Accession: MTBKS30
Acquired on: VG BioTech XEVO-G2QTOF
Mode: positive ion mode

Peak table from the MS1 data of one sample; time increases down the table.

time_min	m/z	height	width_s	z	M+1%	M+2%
3.94	778.249	1.3e3	1	-	-	-
3.94	303.050	4.4e2	1	-	-	-
3.94	766.327	4.3e2	1	-	-	-
3.94	133.101	6.0e2	2	-	-	-
3.94	186.958	4.1e2	1	-	-	-
3.95	768.327	7.4e2	2	1	44	-
3.95	588.267	8.4e2	1	-	-	-
3.95	514.150	7.4e2	1	1	21	31
3.95	476.191	1.3e3	2	-	-	-
3.96	476.198	1.0e3	2	-	-	-
3.96	163.132	5.0e2	2	-	-	-
3.96	191.143	9.4e2	3	-	-	-
3.96	111.018	4.6e2	1	-	-	-
3.96	163.039	8.4e2	5	-	-	-
3.96	191.137	6.9e2	1	-	-	-
3.96	664.277	4.6e2	1	-	-	-
3.96	622.273	5.7e2	3	-	-	-
3.96	363.146	8.1e2	2	-	-	-
3.97	433.118	1.3e3	1	-	-	-
3.97	433.107	1.3e3	1	-	-	-
3.97	836.269	5.8e2	2	-	-	-
3.97	836.308	4.4e2	1	-	-	-
3.98	158.004	5.8e2	3	-	-	-
3.98	209.147	4.8e2	1	-	-	-
3.98	207.138	1.3e3	4	-	-	-
3.98	666.222	7.1e2	2	-	-	-
3.98	315.148	6.4e2	1	-	-	-
3.98	133.102	5.0e2	1	-	-	-
3.98	476.188	6.7e2	1	-	-	-
3.98	206.082	8.0e2	1	-	-	-
3.98	253.145	6.0e2	1	-	-	-
3.98	434.123	5.3e2	2	-	-	-
3.98	653.216	4.2e2	1	-	-	-
3.99	835.260	8.5e2	1	-	-	-
3.99	544.164	5.6e2	1	-	-	-
3.99	653.244	5.5e2	1	-	-	-
3.99	666.230	7.3e2	1	-	-	-
3.99	633.217	9.8e2	1	-	-	-
4.00	544.156	7.1e2	3	-	-	-
4.00	191.145	5.6e2	2	-	-	-
4.00	130.969	4.9e2	1	-	-	-
4.00	582.139	4.2e2	1	-	-	-
4.00	252.088	4.1e2	0	-	-	-
4.00	314.142	1.1e3	1	-	-	-
4.00	206.079	8.6e2	2	-	-	-
4.00	130.966	4.7e2	5	-	-	-
4.00	654.235	4.4e2	1	-	-	-
4.00	177.054	8.3e2	2	-	-	-
4.00	249.114	7.1e2	1	-	-	-
4.01	632.188	5.6e2	1	-	-	-
4.01	219.108	4.9e2	1	-	-	-
4.01	835.253	5.3e2	1	-	-	-
4.01	206.083	8.4e2	2	-	-	-
4.01	835.280	8.1e2	1	1	60	-
4.02	654.245	7.0e2	1	-	-	-
4.02	633.231	5.5e2	2	-	-	-
4.02	649.212	1.3e3	1	-	-	-
4.02	636.249	1.3e3	2	-	-	-
4.02	633.222	4.3e2	1	-	-	-
4.02	371.205	4.2e2	2	-	-	-
4.02	447.189	4.6e2	1	-	-	-
4.02	343.086	4.4e2	3	-	-	-
4.03	224.167	5.6e2	2	-	-	-
4.03	649.230	5.1e2	1	-	-	-
4.03	449.112	4.2e2	1	-	-	-
4.03	158.961	1.1e3	11	-	-	-
4.03	636.258	1.1e3	1	-	-	-
4.03	632.209	1.0e3	1	1	25	-
4.04	209.153	1.3e3	4	-	-	-
4.04	649.214	8.4e2	2	-	-	-
4.04	285.131	6.1e2	2	-	-	-
4.04	344.144	9.7e2	1	1	31	-
4.04	834.283	6.3e2	1	-	-	-
4.04	702.133	9.3e2	1	-	-	-
4.04	573.257	4.4e2	2	-	-	-
4.04	186.958	5.2e2	1	-	-	-
4.04	285.133	4.6e2	2	-	-	-
4.05	516.201	7.2e2	1	-	-	-
4.05	781.290	5.0e2	1	-	-	-
4.05	780.269	1.2e3	2	-	-	-
4.05	435.168	4.4e2	1	-	-	-
4.05	224.169	4.6e2	1	-	-	-
4.05	581.144	1.2e3	1	-	-	-
4.05	516.180	8.1e2	1	-	-	-
4.05	573.284	7.0e2	1	-	-	-
4.05	110.019	4.7e2	3	-	-	-
4.05	653.268	4.2e2	1	-	-	-
4.05	702.149	1.0e3	3	-	-	-
4.06	516.190	9.0e2	2	-	-	-
4.06	630.205	7.6e2	1	-	-	-
4.06	573.274	6.4e2	3	-	-	-
4.06	649.229	4.6e2	1	-	-	-
4.06	666.234	6.3e2	1	-	-	-
4.07	177.053	4.9e2	1	-	-	-
4.07	576.259	4.3e2	0	1	22	-
4.07	137.098	4.2e2	2	-	-	-
4.07	181.085	6.9e2	1	-	-	-
4.07	649.218	6.1e2	1	-	-	-
4.07	224.164	6.2e2	1	-	-	-
4.07	182.190	6.1e2	4	-	-	-
4.07	178.129	5.0e2	2	-	-	-
4.07	441.150	8.6e2	1	1	23	-
4.07	205.126	4.7e2	2	-	-	-
4.07	664.203	4.2e2	1	1	27	-
4.08	701.122	1.1e3	1	-	-	-
4.08	191.145	4.2e2	1	-	-	-
4.08	241.146	6.4e2	1	-	-	-
4.08	205.121	5.2e2	2	-	-	-
4.08	622.245	4.3e2	1	-	-	-
4.08	630.195	8.0e2	1	-	-	-
4.08	780.257	5.6e2	1	-	-	-
4.08	135.117	5.0e2	2	-	-	-
4.08	456.110	4.7e2	2	-	-	-
4.08	630.211	8.9e2	2	1	30	-
4.08	622.271	4.2e2	1	-	-	-
4.09	701.150	1.2e3	1	-	-	-
4.09	666.222	9.2e2	1	-	-	-
4.09	441.157	5.8e2	1	-	-	-
4.09	227.183	5.6e2	1	-	-	-
4.09	606.274	1.2e3	1	1	34	-
4.09	666.213	7.9e2	2	-	-	-
4.09	607.274	4.4e2	2	-	-	-
4.09	305.056	4.2e2	2	-	-	-
4.09	477.193	1.4e3	2	1	20	-
4.09	516.182	9.7e2	1	-	-	-
4.10	924.284	7.6e2	1	-	-	-
4.10	227.163	6.8e2	1	-	-	-
4.10	466.101	8.9e2	1	1	24	-
4.10	648.193	5.0e2	1	-	-	-
4.10	779.248	6.6e2	1	-	-	-
4.10	630.186	5.2e2	1	-	-	-
4.10	924.298	8.0e2	1	1	70	22
4.10	606.280	1.1e3	1	-	-	-
4.11	209.154	1.1e3	2	1	13	12
4.11	477.184	5.6e2	0	-	-	-
4.11	606.268	1.2e3	1	-	-	-
4.11	285.043	4.5e2	1	-	-	-
4.11	191.143	1.0e3	3	-	-	-
4.11	289.062	4.5e2	1	-	-	-
4.12	182.986	4.8e2	2	-	-	-
4.13	182.191	5.8e2	2	-	-	-
4.13	133.101	4.6e2	4	-	-	-
4.13	924.288	6.2e2	1	-	-	-
4.13	110.020	6.1e2	6	-	-	-
4.14	452.125	1.1e3	1	-	-	-
4.14	701.149	6.8e2	1	-	-	-
4.14	448.097	6.3e2	4	-	-	-
4.14	643.177	4.5e2	1	-	-	-
4.14	477.197	8.2e2	3	-	-	-
4.15	285.040	5.9e2	4	-	-	-
4.15	447.092	7.2e2	2	-	-	-
4.15	652.255	4.3e2	1	-	-	-
4.15	226.185	4.7e2	0	-	-	-
4.16	315.139	4.9e2	1	-	-	-
4.16	625.162	1.0e3	3	1	23	-
4.16	643.171	1.3e3	3	-	-	-
4.16	777.269	5.0e2	2	-	-	-
4.16	223.130	4.2e2	2	-	-	-
4.16	477.201	6.6e2	2	-	-	-
4.16	576.257	4.9e2	4	-	-	-
4.19	662.279	5.0e2	2	-	-	-
4.19	668.228	1.3e3	3	-	-	-
4.19	163.039	7.8e2	7	-	-	-
4.19	576.269	5.6e2	3	-	-	-
4.19	650.227	1.1e3	4	-	-	-
4.19	648.207	9.6e2	2	-	-	-
4.19	668.248	9.5e2	2	-	-	-
4.19	476.200	4.3e2	1	-	-	-
4.20	595.173	4.8e2	0	-	-	-
4.20	662.257	6.5e2	1	-	-	-
4.20	667.232	1.1e3	2	-	-	-
4.20	669.238	4.9e2	4	-	-	-
4.20	209.154	7.3e2	2	1	24	-
4.21	667.222	1.1e3	1	-	-	-
4.22	158.961	1.1e3	21	-	-	-
4.22	207.139	6.3e2	4	-	-	-
4.22	345.158	4.9e2	1	-	-	-
4.22	177.054	4.4e2	3	-	-	-
4.22	130.966	4.2e2	1	-	-	-
4.22	621.267	5.5e2	1	-	-	-
4.23	667.223	5.5e2	1	-	-	-
4.23	834.279	9.9e2	2	-	-	-
4.23	631.211	5.0e2	1	-	-	-
4.23	303.051	9.1e2	3	-	-	-
4.23	634.244	6.5e2	1	-	-	-
4.23	622.261	4.9e2	1	-	-	-
4.24	632.212	6.7e2	1	-	-	-
4.24	414.233	5.7e2	1	-	-	-
4.24	638.254	1.2e3	1	-	-	-
4.24	435.162	5.2e2	1	-	-	-
4.24	635.233	4.4e2	0	-	-	-
4.24	206.045	7.4e2	3	-	-	-
4.25	622.258	1.1e3	1	-	-	-
4.25	552.111	8.1e2	2	1	24	-
4.25	506.207	5.6e2	1	1	43	-
4.25	111.019	4.7e2	3	-	-	-
4.26	649.220	8.8e2	3	-	-	-
4.26	650.213	5.6e2	2	1	51	-
4.26	631.204	1.3e3	2	-	-	-
4.26	632.193	5.1e2	1	-	-	-
4.26	664.263	4.3e2	2	-	-	-
4.26	632.218	9.0e2	1	-	-	-
4.26	509.180	5.9e2	3	-	-	-
4.26	552.101	4.9e2	1	-	-	-
4.26	652.253	1.2e3	1	-	-	-
4.26	621.240	7.1e2	1	-	-	-
4.27	707.228	5.2e2	1	-	-	-
4.27	706.234	1.1e3	2	-	-	-
4.27	292.099	4.3e2	2	-	-	-
4.27	618.239	1.4e3	2	1	34	-
4.28	273.088	8.2e2	1	-	-	-
4.28	622.260	5.7e2	1	-	-	-
4.28	581.211	6.9e2	2	-	-	-
4.28	245.092	1.2e3	2	-	-	-
4.28	493.199	5.9e2	1	-	-	-
4.28	604.247	4.2e2	1	1	62	-
4.28	151.111	1.3e3	2	-	-	-
4.28	312.124	8.3e2	3	-	-	-
4.29	210.157	1.3e3	3	-	-	-
4.29	580.195	1.1e3	2	-	-	-
4.29	236.143	7.5e2	1	-	-	-
4.29	610.168	6.5e2	3	1	28	-
4.29	193.160	5.0e2	1	-	-	-
4.29	273.087	8.1e2	2	-	-	-
4.30	254.156	8.5e2	2	-	-	-
4.30	652.252	6.3e2	1	-	-	-
4.30	254.153	1.0e3	2	-	-	-
4.30	604.268	5.4e2	3	-	-	-
4.30	628.188	5.0e2	2	1	50	61
4.30	225.148	4.3e2	1	-	-	-
4.31	664.196	5.8e2	1	-	-	-
4.31	580.189	1.0e3	2	-	-	-
4.31	511.200	7.3e2	2	-	-	-
4.32	841.353	4.6e2	1	-	-	-
4.32	163.035	4.4e2	1	-	-	-
4.32	265.108	5.7e2	2	-	-	-
4.32	450.105	5.5e2	1	-	-	-
4.32	177.054	6.2e2	3	-	-	-
4.32	110.020	5.3e2	2	-	-	-
4.32	137.098	4.7e2	1	-	-	-
4.32	291.087	9.5e2	1	-	-	-
4.33	205.086	5.4e2	3	-	-	-
4.33	401.159	1.3e3	2	1	24	-
4.33	834.278	1.1e3	2	1	36	13
4.33	668.224	1.1e3	1	-	-	-
4.33	515.226	5.6e2	2	-	-	-
4.33	409.159	5.8e2	3	-	-	-
4.33	484.195	8.0e2	1	-	-	-
4.34	416.264	5.4e2	3	-	-	-
4.34	401.145	4.3e2	1	-	-	-
4.34	137.096	7.7e2	4	-	-	-
4.34	512.198	6.6e2	1	-	-	-
4.34	707.257	4.2e2	1	1	68	-
4.34	158.003	6.2e2	4	-	-	-
4.34	236.143	6.0e2	4	-	-	-
4.34	653.244	4.5e2	2	1	29	-
4.34	130.966	4.5e2	3	-	-	-
4.35	579.183	5.0e2	1	-	-	-
4.35	648.215	1.4e3	2	-	-	-
4.35	669.233	4.7e2	2	-	-	-
4.35	416.259	4.5e2	1	-	-	-
4.35	450.102	4.2e2	1	-	-	-
4.36	621.249	4.3e2	3	-	-	-
4.36	652.223	5.8e2	1	-	-	-
4.36	610.174	4.4e2	3	-	-	-
4.37	582.205	9.0e2	1	-	-	-
4.37	163.039	5.7e2	5	-	-	-
4.37	649.228	4.3e2	1	-	-	-
4.37	371.204	5.9e2	1	1	32	-
4.37	405.132	7.6e2	3	-	-	-
4.37	157.999	5.6e2	1	-	-	-
4.37	620.250	9.0e2	2	-	-	-
4.37	254.152	6.2e2	2	-	-	-
4.37	599.215	4.6e2	1	-	-	-
4.37	648.216	1.3e3	1	-	-	-
4.38	287.055	9.5e2	3	-	-	-
4.38	405.127	8.0e2	1	-	-	-
4.38	652.249	1.2e3	2	1	35	-
4.38	484.215	6.9e2	1	1	27	-
4.38	563.196	1.2e3	3	-	-	-
4.38	667.238	5.0e2	1	-	-	-
4.38	620.257	9.6e2	3	-	-	-
4.38	314.140	4.6e2	3	-	-	-
4.39	652.238	9.9e2	2	1	33	16
4.39	560.269	4.2e2	1	-	-	-
4.40	578.285	5.1e2	1	-	-	-
4.40	637.243	4.6e2	0	-	-	-
4.40	836.292	4.3e2	2	-	-	-
4.40	775.288	5.0e2	2	-	-	-
4.41	163.037	5.0e2	1	-	-	-
4.41	706.238	5.7e2	1	-	-	-
4.41	560.265	5.7e2	1	-	-	-
4.41	605.272	4.7e2	1	-	-	-
4.42	479.117	5.6e2	1	-	-	-
4.42	111.020	5.1e2	2	-	-	-
4.42	834.259	5.7e2	2	-	-	-
4.42	578.279	7.9e2	2	1	27	-
4.42	317.063	6.1e2	1	-	-	-
4.42	662.233	1.0e3	3	-	-	-
4.42	664.219	7.3e2	1	-	-	-
4.42	317.068	6.8e2	1	-	-	-
4.42	706.229	4.5e2	1	-	-	-
4.42	834.285	4.4e2	1	-	-	-
4.42	416.266	6.4e2	2	1	32	-
4.42	663.274	5.7e2	2	-	-	-
4.43	499.198	5.8e2	1	-	-	-
4.43	581.210	5.4e2	1	-	-	-
4.43	649.147	7.1e2	1	-	-	-
4.43	606.256	4.8e2	3	-	-	-
4.43	578.289	4.8e2	1	-	-	-
4.44	158.005	6.3e2	1	-	-	-
4.44	630.198	5.1e2	2	-	-	-
4.44	151.112	5.0e2	3	-	-	-
4.44	410.168	6.1e2	2	-	-	-
4.44	371.206	5.9e2	1	1	19	-
4.44	192.146	5.7e2	2	-	-	-
4.44	1021.403	4.4e2	2	1	40	-
4.44	499.196	5.5e2	2	-	-	-
4.45	579.184	6.8e2	1	-	-	-
4.45	662.223	6.1e2	1	-	-	-
4.45	1021.419	5.2e2	1	-	-	-
4.45	371.203	4.9e2	2	-	-	-
4.45	416.260	4.4e2	2	-	-	-
4.46	678.230	9.9e2	1	-	-	-
4.46	1296.393	5.6e2	1	-	-	-
4.46	583.223	9.3e2	2	-	-	-
4.46	565.215	6.6e2	2	-	-	-
4.46	130.966	4.2e2	3	-	-	-
4.47	677.264	5.8e2	1	-	-	-
4.47	666.227	4.6e2	2	-	-	-
4.47	592.297	4.4e2	1	1	47	-
4.47	677.226	4.2e2	1	-	-	-
4.47	583.215	7.8e2	2	-	-	-
4.47	219.619	4.2e2	1	-	-	-
4.48	219.622	5.6e2	2	-	-	-
4.48	607.279	5.4e2	1	-	-	-
4.48	535.111	4.7e2	1	-	-	-
4.48	607.264	4.4e2	1	-	-	-
4.49	606.280	1.3e3	1	-	-	-
4.49	293.624	8.8e2	2	-	-	-
4.49	680.236	8.2e2	1	-	-	-
4.49	587.251	5.8e2	4	-	-	-
4.49	509.184	4.6e2	2	-	-	-
4.49	822.304	4.2e2	1	1	41	-
4.49	220.127	5.4e2	0	-	-	-
4.49	535.102	5.3e2	1	-	-	-
4.49	637.248	4.7e2	1	-	-	-
4.49	565.202	5.1e2	2	-	-	-
4.49	294.634	6.7e2	1	1	26	-
4.49	626.172	5.7e2	1	-	-	-
4.50	588.272	9.3e2	2	-	-	-
4.50	836.263	5.2e2	1	-	-	-
4.50	706.223	4.2e2	2	1	46	-
4.50	664.221	9.3e2	1	-	-	-
4.50	836.287	9.3e2	2	-	-	-
4.50	666.202	4.2e2	1	-	-	-
4.50	652.246	1.1e3	1	1	28	-
4.50	220.124	5.2e2	1	-	-	-
4.51	677.224	4.9e2	1	-	-	-
4.51	618.243	1.2e3	3	1	38	-
4.51	1295.403	7.3e2	1	-	-	-
4.51	634.223	5.8e2	1	1	26	-
4.51	1048.446	4.6e2	1	-	-	-
4.51	638.251	9.1e2	1	-	-	-
4.51	648.146	6.6e2	2	-	-	-
4.51	652.218	4.8e2	3	1	38	-
4.52	665.199	1.2e3	1	-	-	-
4.52	1290.345	5.4e2	1	-	-	-
4.52	660.242	8.5e2	2	-	-	-
4.52	620.253	8.9e2	3	-	-	-
4.52	528.193	7.4e2	3	1	28	-
4.52	607.137	4.5e2	1	-	-	-
4.52	135.085	4.2e2	1	-	-	-
4.52	545.204	1.1e3	3	-	-	-
4.52	618.235	1.1e3	2	-	-	-
4.52	680.238	7.5e2	1	-	-	-
4.52	491.169	7.4e2	1	-	-	-
4.52	626.160	8.7e2	3	-	-	-
4.52	652.246	6.7e2	1	1	51	34
4.52	648.292	5.2e2	1	-	-	-
4.52	674.211	4.4e2	1	-	-	-
4.53	643.169	1.2e3	3	-	-	-
4.53	638.255	7.3e2	1	-	-	-
4.53	646.273	5.7e2	0	-	-	-
4.53	173.132	6.1e2	1	-	-	-
4.53	1021.420	1.1e3	3	-	-	-
4.53	1291.371	7.7e2	2	-	-	-
4.53	588.258	4.8e2	1	-	-	-
4.53	149.132	8.0e2	2	-	-	-
4.53	605.253	4.2e2	1	-	-	-
4.54	643.186	5.8e2	2	-	-	-
4.54	964.506	4.4e2	1	-	-	-
4.54	595.323	9.4e2	1	-	-	-
4.54	1339.426	8.8e2	1	-	-	-
4.54	1290.409	7.1e2	1	-	-	-
4.54	692.237	4.4e2	1	-	-	-
4.54	1338.456	1.0e3	1	-	-	-
4.54	607.157	5.3e2	3	1	22	-
4.54	1290.366	1.0e3	3	1	50	-
4.54	1021.445	6.1e2	2	1	45	-
